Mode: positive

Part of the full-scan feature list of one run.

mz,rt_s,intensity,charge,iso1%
481.439,968,2.4e1,-,-
644.603,969,9.2e1,-,-
546.506,969,8.2e1,-,-
494.465,969,5.9e1,-,-
112.511,969,3.8e1,-,-
669.506,969,1.5e1,-,-
649.623,969,6.4e1,-,-
223.991,969,5.1e1,-,-
678.677,970,6.4e1,-,-
113.013,970,3.4e1,-,-
619.601,970,7.9e1,-,-
158.965,970,5.2e1,-,-
421.326,970,2.2e1,-,-
697.655,970,2.1e1,-,-
684.661,971,5.4e1,-,-
659.628,971,3.9e1,-,-
313.240,971,2.3e1,-,-
595.609,971,8.8e1,-,-
717.723,971,3.1e1,-,-
478.457,971,2.9e1,-,-
616.562,972,8.6e1,-,-
539.548,972,6.4e1,-,-
589.555,972,4.9e1,-,-
605.581,972,8.6e1,-,-
572.520,972,6.0e1,-,-
679.673,972,3.7e1,-,-
810.484,972,2.2e1,-,-
186.980,973,7.4e1,-,-
647.594,973,6.9e1,-,-
611.642,973,6.3e1,-,-
700.653,973,4.9e1,-,-
676.665,973,8.5e1,-,-
584.479,973,4.4e1,-,-
625.623,974,7.0e1,-,-
615.578,974,5.3e1,-,-
186.987,974,8.0e1,-,-
430.912,974,4.3e1,-,-
607.612,975,9.2e1,-,-
678.671,975,6.3e1,-,-
441.318,975,2.6e1,-,-
499.519,975,2.5e1,-,-
621.598,975,7.9e1,-,-
656.608,975,7.0e1,-,-
112.518,975,3.3e1,-,-
545.495,975,2.9e1,-,-
733.745,975,2.3e1,-,-
149.938,975,1.7e1,-,-
453.776,975,1.7e1,-,-
586.539,976,6.9e1,-,-
581.585,976,8.9e1,-,-
600.546,976,6.5e1,-,-
111.521,976,5.4e1,-,-
549.482,976,3.6e1,-,-
129.978,976,1.6e1,-,-
110.019,978,5.1e1,-,-
714.681,978,3.5e1,-,-
658.618,978,8.4e1,-,-
659.632,978,4.4e1,-,-
684.658,979,4.9e1,-,-
567.576,979,8.6e1,-,-
674.655,979,7.9e1,-,-
623.631,979,7.6e1,-,-
690.683,979,6.2e1,-,-
561.540,979,4.1e1,-,-
357.258,980,1.9e1,-,-
102.085,980,2.7e1,-,-
686.638,981,6.3e1,-,-
506.485,981,5.5e1,-,-
528.519,981,4.6e1,-,-
141.003,981,3.8e1,-,-
115.091,981,3.0e1,-,-
532.481,981,7.1e1,-,-
226.955,982,9.0e1,-,-
607.597,982,8.9e1,-,-
644.608,983,8.0e1,-,-
563.526,983,6.2e1,-,-
523.498,983,5.5e1,-,-
103.960,983,3.7e1,-,-
326.876,983,2.5e1,-,-
453.785,983,2.1e1,-,-
146.984,984,6.7e1,-,-
111.523,984,4.3e1,-,-
603.556,985,8.2e1,-,-
141.961,985,7.4e1,-,-
628.580,985,7.3e1,-,-
555.556,985,5.7e1,-,-
688.673,985,5.5e1,-,-
413.279,986,5.5e1,-,-
143.961,986,5.3e1,-,-
146.981,986,6.9e1,-,-
793.552,986,6.0e1,-,-
722.702,986,3.0e1,-,-
609.607,987,7.9e1,-,-
728.748,987,2.8e1,-,-
112.520,987,2.0e1,-,-
626.609,987,4.9e1,-,-
102.091,987,3.2e1,-,-
149.933,987,1.7e1,-,-
399.314,988,4.0e1,-,-
674.652,988,7.6e1,-,-
546.500,989,7.5e1,-,-
639.613,989,3.9e1,-,-
110.020,989,3.2e1,-,-
512.515,989,7.7e1,-,-
692.664,990,4.1e1,-,-
619.595,990,9.1e1,-,-
621.610,990,8.9e1,-,-
508.486,990,7.9e1,-,-
696.625,990,2.9e1,-,-
599.500,991,1.9e1,-,-
654.592,991,4.5e1,-,-
657.628,991,4.2e1,-,-
324.330,991,3.8e1,-,-
638.646,992,8.5e1,-,-
693.711,992,2.4e1,-,-
516.476,992,2.1e1,-,-
149.931,992,2.0e1,-,-
533.486,993,4.3e1,-,-
542.419,993,3.0e1,-,-
517.426,993,2.9e1,-,-
111.517,993,2.0e1,-,-
610.597,993,9.0e1,-,-
595.599,993,8.6e1,-,-
563.529,994,5.7e1,-,-
512.505,994,8.2e1,-,-
600.561,994,7.7e1,-,-
129.990,994,3.1e1,-,-
486.478,994,3.0e1,-,-
530.478,994,2.8e1,-,-
571.604,994,2.8e1,-,-
585.491,995,3.8e1,-,-
449.368,995,3.4e1,-,-
607.607,996,8.0e1,-,-
522.495,996,9.0e1,-,-
523.508,996,5.4e1,-,-
718.721,996,3.6e1,-,-
406.309,997,6.6e1,-,-
690.670,997,6.6e1,-,-
613.631,997,3.3e1,-,-
480.447,997,3.3e1,-,-
129.993,997,2.3e1,-,-
547.512,998,4.1e1,-,-
534.498,998,8.1e1,-,-
726.652,998,2.3e1,-,-
553.413,998,2.0e1,-,-
146.981,999,6.5e1,-,-
605.585,999,6.3e1,-,-
769.637,999,1.4e1,-,-
512.518,999,8.2e1,-,-
704.688,999,4.5e1,-,-
566.881,999,3.8e1,-,-
611.660,999,3.5e1,-,-
482.475,1001,4.4e1,-,-
598.629,1001,4.7e1,-,-
102.077,1001,3.4e1,-,-
688.678,1002,6.3e1,-,-
654.589,1002,3.0e1,-,-
556.451,1003,1.6e1,-,-
537.515,1003,4.7e1,-,-
129.989,1003,3.5e1,-,-
588.545,1004,9.2e1,-,-
612.601,1004,8.0e1,-,-
658.610,1004,7.3e1,-,-
579.553,1004,6.9e1,-,-
684.645,1004,4.6e1,-,-
571.445,1004,1.9e1,-,-
265.963,1004,6.7e1,-,-
530.447,1005,2.5e1,-,-
535.492,1005,5.6e1,-,-
686.623,1006,4.8e1,-,-
619.465,1006,2.7e1,-,-
581.581,1006,9.1e1,-,-
672.647,1006,7.2e1,-,-
528.534,1006,4.9e1,-,-
506.454,1007,4.0e1,-,-
658.623,1008,8.6e1,-,-
649.627,1008,7.3e1,-,-
661.655,1008,4.4e1,-,-
615.568,1008,3.3e1,-,-
635.627,1008,7.5e1,-,-
547.474,1008,4.7e1,-,-
541.509,1008,4.1e1,-,-
676.669,1009,8.6e1,-,-
406.329,1009,7.3e1,-,-
158.968,1010,8.7e1,-,-
595.592,1010,8.7e1,-,-
579.563,1010,8.7e1,-,-
498.503,1010,5.9e1,-,-
635.601,1010,5.3e1,-,-
495.474,1010,3.1e1,-,-
534.494,1010,9.1e1,-,-
496.486,1010,7.0e1,-,-
677.647,1010,4.0e1,-,-
639.631,1010,3.9e1,-,-
565.538,1011,8.0e1,-,-
597.611,1011,7.6e1,-,-
265.966,1011,7.5e1,-,-
551.535,1011,6.3e1,-,-
158.963,1012,8.1e1,-,-
686.664,1012,5.5e1,-,-
454.425,1012,2.1e1,-,-
588.551,1012,9.1e1,-,-
556.548,1012,6.0e1,-,-
702.670,1012,4.9e1,-,-
563.552,1013,5.8e1,-,-
519.474,1013,4.2e1,-,-
695.703,1013,2.3e1,-,-
400.314,1013,2.2e1,-,-
616.575,1013,9.2e1,-,-
603.561,1013,6.6e1,-,-
509.493,1014,3.8e1,-,-
516.480,1014,2.7e1,-,-
560.528,1014,6.7e1,-,-
511.495,1014,4.5e1,-,-
642.592,1015,7.5e1,-,-
508.490,1015,7.1e1,-,-
566.866,1015,3.9e1,-,-
522.493,1016,8.6e1,-,-
500.522,1016,3.5e1,-,-
658.614,1016,7.4e1,-,-
399.299,1016,5.7e1,-,-
587.518,1018,4.9e1,-,-
651.619,1018,4.0e1,-,-
615.539,1018,3.5e1,-,-
685.431,1019,7.2e1,-,-
754.567,1019,4.1e1,-,-
689.685,1019,3.9e1,-,-
226.188,1019,7.3e1,-,-
579.545,1020,7.7e1,-,-
537.532,1020,7.4e1,-,-
149.932,1020,2.0e1,-,-
555.529,1021,6.6e1,-,-
700.650,1021,5.3e1,-,-
523.500,1021,4.4e1,-,-
661.641,1021,6.6e1,-,-
411.322,1021,2.7e1,-,-
512.523,1022,8.7e1,-,-
647.615,1023,7.7e1,-,-
688.675,1023,7.5e1,-,-
703.667,1023,3.7e1,-,-
698.603,1024,3.2e1,-,-
678.696,1024,8.7e1,-,-
656.608,1024,8.4e1,-,-
637.633,1024,8.2e1,-,-
663.672,1024,5.5e1,-,-
546.500,1025,8.7e1,-,-
631.599,1025,8.5e1,-,-
572.522,1025,8.0e1,-,-
563.534,1025,7.4e1,-,-
506.471,1025,6.7e1,-,-
340.355,1025,2.9e1,-,-
511.486,1025,5.0e1,-,-
111.020,1025,2.1e1,-,-
482.460,1026,7.1e1,-,-
529.427,1026,3.4e1,-,-
147.932,1026,2.1e1,-,-
665.677,1026,5.1e1,-,-
265.964,1027,9.0e1,-,-
584.585,1027,8.3e1,-,-
514.521,1027,5.7e1,-,-
487.371,1027,9.2e1,-,-
651.654,1027,6.2e1,-,-
518.461,1028,5.8e1,-,-
716.687,1028,4.8e1,-,-
617.581,1028,8.7e1,-,-
1348.871,1028,7.9e1,-,-
146.984,1028,7.5e1,-,-
675.650,1028,6.5e1,-,-
614.571,1029,8.9e1,-,-
778.530,1029,5.7e1,-,-
605.903,1029,3.3e1,-,-
577.547,1029,8.2e1,-,-
129.990,1030,4.8e1,-,-
600.602,1030,3.6e1,-,-
1084.813,1030,2.8e1,-,-
406.326,1030,5.8e1,-,-
129.993,1030,3.9e1,-,-
563.529,1031,8.1e1,-,-
631.573,1032,6.3e1,-,-
734.779,1032,5.4e1,-,-
1083.747,1032,3.6e1,-,-
476.438,1032,2.7e1,-,-
450.411,1032,2.2e1,-,-
661.629,1032,9.1e1,-,-
583.590,1033,8.3e1,-,-
686.660,1033,8.9e1,-,-
532.491,1033,8.4e1,-,-
603.545,1033,5.5e1,-,-
523.498,1034,6.4e1,-,-
547.468,1034,4.9e1,-,-
587.517,1034,4.7e1,-,-
103.959,1035,3.0e1,-,-
355.285,1035,6.6e1,-,-
731.552,1036,3.7e1,-,-
553.405,1036,2.0e1,-,-
537.510,1036,6.6e1,-,-
640.663,1036,4.5e1,-,-
688.677,1037,9.1e1,-,-
642.591,1037,8.1e1,-,-
673.632,1038,5.7e1,-,-
362.926,1038,8.6e1,-,-
406.318,1038,5.3e1,-,-
679.687,1038,4.4e1,-,-
543.442,1039,3.5e1,-,-
498.889,1039,7.7e1,-,-
732.735,1039,3.9e1,-,-
730.752,1039,3.6e1,-,-
671.669,1039,2.8e1,-,-
597.451,1040,2.4e1,-,-
686.675,1040,7.8e1,-,-
406.334,1040,5.8e1,-,-
497.472,1040,4.3e1,-,-
666.660,1041,6.9e1,-,-
659.601,1041,6.0e1,-,-
747.640,1041,2.7e1,-,-
584.583,1041,9.1e1,-,-
478.431,1041,4.2e1,-,-
1074.768,1041,3.8e1,-,-
1051.790,1042,3.6e1,-,-
102.087,1042,3.2e1,-,-
702.870,1042,7.8e1,-,-
129.988,1042,4.7e1,-,-
906.814,1042,4.2e1,-,-
701.666,1042,3.6e1,-,-
758.710,1042,2.5e1,-,-
507.472,1043,5.9e1,-,-
449.375,1043,2.5e1,-,-
545.460,1043,4.2e1,-,-
103.957,1043,2.8e1,-,-
551.529,1044,8.2e1,-,-
586.530,1044,8.0e1,-,-
514.517,1044,6.1e1,-,-
649.644,1045,8.3e1,-,-
577.550,1045,7.8e1,-,-
683.600,1045,2.3e1,-,-
690.684,1045,9.0e1,-,-
532.473,1045,8.7e1,-,-
338.335,1045,3.9e1,-,-
572.511,1046,8.3e1,-,-
508.478,1046,8.2e1,-,-
601.548,1046,5.1e1,-,-
764.544,1047,3.7e1,-,-
472.500,1047,2.9e1,-,-
626.509,1047,2.6e1,-,-
637.630,1047,7.9e1,-,-
491.442,1047,2.6e1,-,-
544.488,1048,5.9e1,-,-
585.481,1048,2.9e1,-,-
484.483,1048,6.3e1,-,-
589.539,1048,5.6e1,-,-
598.579,1049,8.7e1,-,-
684.639,1049,7.8e1,-,-
518.468,1049,7.0e1,-,-
506.475,1049,6.9e1,-,-
629.550,1049,3.6e1,-,-
355.273,1049,3.2e1,-,-
627.653,1050,3.2e1,-,-
657.592,1050,5.9e1,-,-
479.446,1050,2.8e1,-,-
700.675,1051,6.4e1,-,-
469.928,1051,5.0e1,-,-
513.401,1051,4.4e1,-,-
1052.734,1052,1.9e1,-,-
529.516,1052,3.8e1,-,-
535.498,1053,7.1e1,-,-
521.474,1053,5.5e1,-,-
643.604,1053,5.2e1,-,-
571.577,1053,3.7e1,-,-
556.640,1053,2.6e1,-,-
265.965,1053,9.2e1,-,-
519.459,1053,4.3e1,-,-
611.621,1054,7.6e1,-,-
629.572,1054,5.7e1,-,-
649.629,1055,7.0e1,-,-
558.512,1055,5.4e1,-,-
597.600,1055,8.4e1,-,-
647.619,1055,7.6e1,-,-
655.614,1055,3.4e1,-,-
103.960,1055,2.8e1,-,-
581.589,1057,6.2e1,-,-
186.150,1057,3.5e1,-,-
513.526,1057,2.6e1,-,-
600.556,1058,7.4e1,-,-
1052.801,1058,2.9e1,-,-
689.678,1059,3.6e1,-,-
1008.770,1060,3.5e1,-,-
619.591,1060,8.5e1,-,-
631.600,1060,5.0e1,-,-
1149.797,1061,4.8e1,-,-
607.597,1061,8.0e1,-,-
521.462,1061,4.2e1,-,-
516.428,1062,2.7e1,-,-
522.501,1063,9.0e1,-,-
633.616,1063,8.1e1,-,-
543.449,1063,3.1e1,-,-
546.493,1064,6.2e1,-,-
674.653,1064,9.1e1,-,-
642.594,1064,7.7e1,-,-
649.647,1064,7.4e1,-,-
706.703,1064,4.0e1,-,-
